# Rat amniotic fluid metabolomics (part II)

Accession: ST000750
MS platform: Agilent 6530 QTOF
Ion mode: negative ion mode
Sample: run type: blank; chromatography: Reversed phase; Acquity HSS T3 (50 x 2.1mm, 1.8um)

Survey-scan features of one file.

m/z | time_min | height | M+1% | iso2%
832.516 | 24.45 | 2.3e3 | 59 | -
938.527 | 24.45 | 1.9e3 | 65 | 30
217.952 | 24.46 | 9.0e3 | 18 | 10
129.936 | 24.46 | 8.1e3 | - | -
982.536 | 24.46 | 2.3e3 | 53 | 24
115.957 | 24.46 | 1.6e3 | - | -
231.931 | 24.47 | 2.1e3 | - | -
790.559 | 24.48 | 7.5e3 | 45 | -
545.296 | 24.51 | 2.5e3 | - | -
242.944 | 24.51 | 1.8e3 | - | -
596.295 | 24.51 | 1.7e3 | 47 | -
558.302 | 24.51 | 1.7e3 | 57 | 28
958.536 | 24.52 | 3.1e3 | 56 | -
834.565 | 24.52 | 2.8e3 | 66 | -
896.562 | 24.53 | 1.0e4 | 52 | -
606.324 | 24.53 | 4.8e3 | 38 | -
132.868 | 24.53 | 2.6e3 | - | -
429.374 | 24.53 | 2.0e3 | - | -
915.525 | 24.53 | 2.0e3 | - | -
950.621 | 24.53 | 1.5e3 | - | -
519.405 | 24.54 | 8.2e3 | 32 | 9
687.545 | 24.54 | 7.1e3 | 42 | 14
894.447 | 24.54 | 6.1e3 | 44 | -
808.514 | 24.54 | 6.1e3 | 46 | -
598.498 | 24.54 | 5.8e3 | 38 | 38
119.036 | 24.54 | 5.1e3 | - | -
98.939 | 24.54 | 4.5e3 | - | -
557.450 | 24.54 | 4.2e3 | 38 | -
132.941 | 24.54 | 4.2e3 | - | -
379.268 | 24.54 | 3.7e3 | 28 | -
841.580 | 24.54 | 3.7e3 | - | -
895.446 | 24.54 | 3.4e3 | - | -
607.459 | 24.54 | 3.1e3 | - | -
311.169 | 24.54 | 3.0e3 | 17 | -
864.577 | 24.54 | 2.9e3 | 55 | -
221.947 | 24.54 | 2.5e3 | - | -
391.291 | 24.54 | 2.4e3 | - | -
566.281 | 24.54 | 2.0e3 | 45 | -
509.376 | 24.54 | 1.6e3 | - | -
479.285 | 24.54 | 1.6e3 | - | -
794.559 | 24.54 | 1.5e3 | - | -
778.547 | 24.55 | 8.1e3 | 47 | 21
714.511 | 24.55 | 5.9e3 | - | -
507.274 | 24.55 | 5.4e3 | 28 | -
619.291 | 24.55 | 4.4e3 | 43 | -
542.291 | 24.55 | 3.9e3 | 57 | 25
386.237 | 24.55 | 3.8e3 | 38 | -
762.516 | 24.55 | 3.4e3 | - | -
323.220 | 24.55 | 3.3e3 | 24 | -
531.275 | 24.55 | 3.2e3 | 46 | 20
461.361 | 24.55 | 3.1e3 | 35 | -
293.178 | 24.55 | 3.0e3 | - | -
888.460 | 24.55 | 3.0e3 | - | -
541.304 | 24.55 | 2.9e3 | - | -
788.534 | 24.55 | 2.8e3 | - | -
842.563 | 24.55 | 2.4e3 | - | -
495.318 | 24.55 | 2.2e3 | 33 | -
710.514 | 24.55 | 2.2e3 | 55 | -
793.544 | 24.55 | 2.2e3 | - | -
595.291 | 24.55 | 2.1e3 | - | -
190.928 | 24.55 | 2.0e3 | - | -
377.271 | 24.55 | 2.0e3 | - | -
672.499 | 24.55 | 1.8e3 | 46 | -
890.454 | 24.55 | 1.6e3 | - | -
485.273 | 24.56 | 9.3e3 | - | -
393.373 | 24.56 | 8.7e3 | 24 | -
255.233 | 24.56 | 8.0e3 | 17 | -
192.929 | 24.56 | 7.8e3 | - | -
486.278 | 24.56 | 7.1e3 | 35 | 18
283.265 | 24.56 | 5.6e3 | 23 | -
663.411 | 24.56 | 5.3e3 | 41 | 52
657.474 | 24.56 | 5.2e3 | - | -
738.511 | 24.56 | 4.8e3 | 62 | -
148.930 | 24.56 | 4.2e3 | - | -
931.723 | 24.56 | 3.6e3 | 55 | 29
403.165 | 24.56 | 3.6e3 | 28 | 34
661.398 | 24.56 | 3.3e3 | 50 | -
562.296 | 24.56 | 3.2e3 | 41 | -
110.976 | 24.56 | 3.1e3 | - | -
789.545 | 24.56 | 2.8e3 | - | -
194.924 | 24.56 | 2.8e3 | - | -
431.194 | 24.56 | 2.7e3 | - | -
659.389 | 24.56 | 2.3e3 | - | -
351.251 | 24.56 | 2.2e3 | - | -
760.532 | 24.56 | 2.2e3 | 63 | -
660.493 | 24.56 | 1.9e3 | - | -
281.249 | 24.56 | 1.9e3 | - | -
939.725 | 24.56 | 1.7e3 | 59 | -
691.536 | 24.56 | 1.6e3 | - | -
117.929 | 24.56 | 1.5e3 | - | -
914.520 | 24.57 | 3.0e3 | - | -
763.537 | 24.57 | 1.6e3 | - | -
596.524 | 24.58 | 3.8e3 | 40 | -
912.461 | 24.58 | 1.8e3 | 65 | -
833.525 | 24.58 | 1.6e3 | - | -
870.446 | 24.58 | 1.1e4 | 53 | 54
303.232 | 24.58 | 1.5e3 | - | -
528.276 | 24.59 | 2.7e3 | - | -
561.489 | 24.59 | 2.4e3 | - | -
207.968 | 24.59 | 1.6e3 | - | -
